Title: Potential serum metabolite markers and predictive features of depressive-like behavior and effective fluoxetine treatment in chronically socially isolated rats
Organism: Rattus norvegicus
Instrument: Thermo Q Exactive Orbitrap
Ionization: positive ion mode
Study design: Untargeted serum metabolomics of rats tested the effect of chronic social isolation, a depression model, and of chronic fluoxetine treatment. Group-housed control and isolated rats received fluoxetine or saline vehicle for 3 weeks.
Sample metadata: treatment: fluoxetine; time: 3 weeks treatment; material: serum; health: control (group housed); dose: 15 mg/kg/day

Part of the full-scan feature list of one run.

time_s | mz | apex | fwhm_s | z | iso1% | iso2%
812 | 226.012 | 4.3e4 | 179 | - | - | -
812 | 784.580 | 3.3e4 | 126 | - | - | -
812 | 188.091 | 3.2e4 | 99 | - | - | -
812 | 787.600 | 2.9e4 | 172 | - | - | -
812 | 210.057 | 2.6e4 | 159 | - | - | -
812 | 117.102 | 2.1e4 | 27 | - | - | -
812 | 75.057 | 2.1e4 | 76 | - | - | -
815 | 70.312 | 2.0e5 | 10 | - | - | -
815 | 643.806 | 1.1e5 | 13 | 2 | 70 | -
815 | 782.567 | 6.3e4 | 132 | - | - | -
815 | 250.177 | 5.0e4 | 70 | - | - | -
815 | 760.579 | 3.4e4 | 106 | - | - | -
815 | 173.128 | 3.0e4 | 27 | - | - | -
815 | 406.328 | 2.7e4 | 40 | - | - | -
815 | 83.073 | 2.6e4 | 47 | - | - | -
818 | 474.255 | 9.1e4 | 17 | 2 | 55 | -
818 | 870.405 | 8.4e4 | 17 | 2 | 92 | -
818 | 246.108 | 5.9e4 | 13 | - | - | -
818 | 270.977 | 4.4e4 | 43 | - | - | -
818 | 219.097 | 3.4e4 | 50 | - | - | -
818 | 381.259 | 2.3e4 | 17 | - | - | -
818 | 226.164 | 2.1e4 | 20 | - | - | -
822 | 777.374 | 9.7e5 | 13 | 2 | 77 | -
822 | 135.003 | 1.3e5 | 66 | - | - | -
822 | 788.365 | 6.7e4 | 13 | - | - | -
822 | 274.176 | 3.9e4 | 13 | - | - | -
825 | 260.052 | 2.0e5 | 13 | - | - | -
825 | 238.089 | 5.9e4 | 70 | - | - | -
825 | 227.175 | 5.0e4 | 23 | - | - | -
825 | 107.967 | 3.4e4 | 53 | - | - | -
825 | 100.072 | 2.3e4 | 76 | - | - | -
828 | 130.159 | 5.2e5 | 139 | - | - | -
828 | 182.092 | 4.4e5 | 17 | - | - | -
828 | 275.134 | 2.8e5 | 13 | - | - | -
828 | 305.124 | 1.0e5 | 36 | - | - | -
828 | 109.076 | 6.9e4 | 23 | - | - | -
832 | 124.089 | 1.6e5 | 53 | - | - | -
832 | 98.984 | 1.3e5 | 10 | - | - | -
832 | 153.011 | 4.7e4 | 73 | - | - | -
832 | 155.081 | 4.1e4 | 152 | - | - | -
832 | 365.069 | 4.0e4 | 30 | - | - | -
832 | 154.050 | 3.5e4 | 100 | - | - | -
832 | 190.979 | 3.3e4 | 53 | - | - | -
832 | 182.009 | 3.1e4 | 40 | - | - | -
832 | 122.060 | 2.7e4 | 211 | - | - | -
835 | 245.185 | 1.7e6 | 13 | 1 | 12 | -
835 | 84.081 | 6.9e5 | 103 | - | - | -
835 | 187.144 | 1.9e5 | 13 | - | - | -
835 | 83.040 | 6.2e4 | 33 | - | - | -
835 | 182.081 | 3.9e4 | 132 | - | - | -
835 | 77.091 | 3.9e4 | 182 | - | - | -
835 | 242.075 | 3.8e4 | 238 | - | - | -
835 | 80.037 | 2.9e4 | 208 | - | - | -
835 | 196.004 | 2.9e4 | 86 | - | - | -
835 | 152.026 | 2.7e4 | 222 | - | - | -
835 | 89.042 | 2.7e4 | 69 | - | - | -
835 | 238.027 | 2.6e4 | 49 | - | - | -
838 | 296.065 | 1.4e6 | 20 | 1 | 7 | 7
838 | 124.999 | 8.9e5 | 13 | - | - | -
838 | 794.295 | 8.6e5 | 13 | 1 | 29 | -
838 | 83.058 | 6.2e5 | 33 | - | - | -
838 | 259.107 | 5.9e5 | 16 | - | - | -
838 | 64.526 | 5.3e5 | 16 | - | - | -
838 | 67.042 | 2.8e5 | 307 | - | - | -
838 | 166.026 | 2.8e5 | 16 | - | - | -
838 | 408.642 | 2.8e5 | 13 | - | - | -
838 | 140.010 | 2.8e5 | 20 | - | - | -
838 | 553.167 | 2.6e5 | 16 | - | - | -
838 | 98.984 | 2.5e5 | 10 | - | - | -
838 | 537.695 | 2.1e5 | 13 | - | - | -
838 | 358.112 | 1.8e5 | 16 | - | - | -
838 | 571.186 | 1.3e5 | 13 | - | - | -
838 | 443.587 | 1.0e5 | 20 | - | - | -
838 | 71.072 | 9.5e4 | 13 | - | - | -
838 | 83.065 | 8.9e4 | 29 | - | - | -
838 | 284.106 | 8.9e4 | 16 | - | - | -
838 | 280.112 | 6.4e4 | 16 | - | - | -
838 | 64.777 | 6.4e4 | 13 | - | - | -
838 | 178.122 | 5.6e4 | 29 | - | - | -
838 | 811.600 | 3.9e4 | 132 | - | - | -
841 | 105.042 | 1.4e6 | 13 | - | - | -
841 | 221.018 | 1.1e6 | 20 | - | - | -
841 | 84.057 | 7.4e5 | 106 | - | - | -
841 | 605.181 | 4.8e5 | 16 | 1 | 19 | -
841 | 86.096 | 4.8e5 | 327 | - | - | -
841 | 348.078 | 4.0e5 | 23 | 1 | 10 | -
841 | 124.089 | 1.5e5 | 36 | - | - | -
841 | 358.034 | 1.4e5 | 16 | - | - | -
841 | 185.128 | 1.3e5 | 13 | - | - | -
841 | 213.159 | 1.3e5 | 13 | - | - | -
841 | 442.635 | 1.3e5 | 13 | - | - | -
841 | 317.158 | 1.3e5 | 20 | - | - | -
841 | 110.060 | 1.0e5 | 145 | - | - | -
841 | 70.022 | 9.3e4 | 16 | - | - | -
841 | 238.086 | 8.0e4 | 76 | - | - | -
841 | 281.088 | 7.4e4 | 16 | - | - | -
841 | 141.102 | 7.3e4 | 16 | - | - | -
841 | 392.104 | 7.1e4 | 20 | - | - | -
841 | 409.144 | 5.4e4 | 13 | - | - | -
841 | 595.151 | 5.3e4 | 16 | - | - | -
841 | 443.604 | 5.1e4 | 16 | - | - | -
841 | 137.987 | 5.0e4 | 33 | - | - | -
841 | 356.351 | 4.0e4 | 231 | - | - | -
841 | 165.102 | 3.8e4 | 50 | - | - | -
841 | 128.950 | 3.7e4 | 123 | - | - | -
841 | 152.995 | 3.5e4 | 66 | - | - | -
841 | 216.122 | 3.0e4 | 136 | - | - | -
841 | 151.061 | 2.8e4 | 53 | - | - | -
841 | 165.112 | 2.7e4 | 46 | - | - | -
841 | 145.097 | 2.5e4 | 119 | - | - | -
841 | 172.096 | 2.3e4 | 126 | - | - | -
841 | 545.341 | 2.2e4 | 40 | - | - | -
845 | 221.110 | 7.3e5 | 375 | - | - | -
845 | 112.050 | 3.2e5 | 597 | - | - | -
845 | 220.088 | 1.4e5 | 603 | - | - | -
845 | 234.108 | 7.7e4 | 20 | - | - | -
845 | 157.060 | 6.7e4 | 113 | - | - | -
845 | 83.080 | 6.1e4 | 69 | - | - | -
845 | 173.128 | 4.9e4 | 30 | - | - | -
845 | 380.016 | 4.7e4 | 23 | - | - | -
845 | 172.152 | 4.0e4 | 254 | - | - | -
845 | 142.117 | 3.7e4 | 192 | - | - | -
845 | 258.218 | 3.7e4 | 13 | - | - | -
845 | 158.154 | 3.5e4 | 267 | - | - | -
845 | 242.102 | 2.8e4 | 119 | - | - | -
845 | 68.050 | 2.5e4 | 99 | - | - | -
845 | 663.818 | 2.5e4 | 13 | - | - | -
848 | 231.170 | 5.0e5 | 16 | - | - | -
848 | 120.065 | 4.8e5 | 26 | - | - | -
848 | 83.068 | 8.9e4 | 66 | - | - | -
848 | 147.112 | 7.8e4 | 10 | - | - | -
848 | 416.065 | 5.0e4 | 23 | - | - | -
848 | 338.049 | 4.0e4 | 26 | - | - | -
848 | 351.157 | 3.7e4 | 20 | - | - | -
848 | 167.081 | 2.7e4 | 63 | - | - | -
851 | 105.042 | 1.3e6 | 99 | - | - | -
851 | 114.066 | 6.9e5 | 23 | - | - | -
851 | 352.320 | 3.6e4 | 181 | - | - | -
851 | 226.155 | 2.5e4 | 26 | - | - | -
854 | 239.069 | 2.8e5 | 17 | - | - | -
854 | 248.139 | 1.6e5 | 13 | - | - | -
854 | 244.165 | 1.2e5 | 13 | - | - | -
854 | 161.128 | 9.3e4 | 23 | - | - | -
854 | 713.842 | 7.2e4 | 20 | 2 | 74 | -
854 | 254.149 | 5.0e4 | 13 | - | - | -
854 | 229.165 | 3.8e4 | 13 | - | - | -
854 | 270.977 | 3.6e4 | 50 | - | - | -
861 | 76.039 | 3.3e5 | 168 | - | - | -
861 | 216.922 | 3.2e4 | 63 | - | - | -
861 | 239.138 | 3.1e4 | 23 | - | - | -
861 | 240.101 | 2.9e4 | 59 | - | - | -
864 | 251.111 | 1.9e5 | 17 | - | - | -
864 | 273.093 | 1.1e5 | 10 | - | - | -
864 | 107.967 | 3.4e4 | 63 | - | - | -
868 | 296.127 | 1.1e5 | 13 | - | - | -
871 | 144.982 | 8.5e5 | 56 | - | - | -
871 | 187.144 | 5.1e5 | 17 | 1 | 8 | -
871 | 130.159 | 5.0e5 | 20 | - | - | -
871 | 104.070 | 3.7e5 | 46 | - | - | -
871 | 133.133 | 3.4e5 | 17 | - | - | -
871 | 170.092 | 1.4e5 | 13 | - | - | -
871 | 253.200 | 9.7e4 | 13 | - | - | -
871 | 142.122 | 9.4e4 | 89 | - | - | -
871 | 227.175 | 8.9e4 | 13 | - | - | -
871 | 684.253 | 5.4e4 | 10 | - | - | -
871 | 209.126 | 4.9e4 | 10 | - | - | -
871 | 81.042 | 4.0e4 | 27 | - | - | -
871 | 154.086 | 3.0e4 | 66 | - | - | -
871 | 354.931 | 2.0e4 | 63 | - | - | -
874 | 90.055 | 1.4e6 | 82 | - | - | -
874 | 84.057 | 4.7e5 | 33 | - | - | -
874 | 120.065 | 4.0e5 | 56 | - | - | -
874 | 81.047 | 5.2e4 | 151 | - | - | -
874 | 210.112 | 2.3e4 | 56 | - | - | -
878 | 86.023 | 2.5e4 | 135 | - | - | -
881 | 84.081 | 7.4e5 | 59 | - | - | -
881 | 180.086 | 6.4e5 | 13 | - | - | -
881 | 162.076 | 3.3e5 | 20 | - | - | -
881 | 225.132 | 3.1e5 | 13 | 1 | 12 | -
881 | 172.108 | 2.3e5 | 13 | - | - | -
881 | 204.147 | 1.7e5 | 26 | - | - | -
881 | 217.154 | 1.0e5 | 17 | - | - | -
881 | 202.068 | 7.8e4 | 13 | - | - | -
881 | 106.052 | 5.1e4 | 197 | - | - | -
881 | 80.948 | 5.1e4 | 56 | - | - | -
881 | 145.049 | 3.0e4 | 17 | - | - | -
881 | 200.996 | 2.9e4 | 146 | - | - | -
881 | 178.086 | 2.8e4 | 106 | - | - | -
881 | 238.115 | 2.6e4 | 128 | - | - | -
881 | 201.991 | 2.6e4 | 102 | - | - | -
884 | 220.105 | 7.3e5 | 10 | - | - | -
884 | 255.133 | 3.3e5 | 40 | 1 | 15 | -
884 | 199.119 | 2.4e5 | 13 | - | - | -
884 | 124.089 | 1.6e5 | 73 | - | - | -
884 | 136.048 | 3.2e4 | 46 | - | - | -
884 | 299.182 | 3.0e4 | 161 | - | - | -
884 | 72.044 | 2.1e4 | 39 | - | - | -
888 | 198.123 | 1.3e6 | 13 | 1 | 11 | -
888 | 154.134 | 3.2e5 | 13 | - | - | -
888 | 240.105 | 7.8e4 | 56 | - | - | -
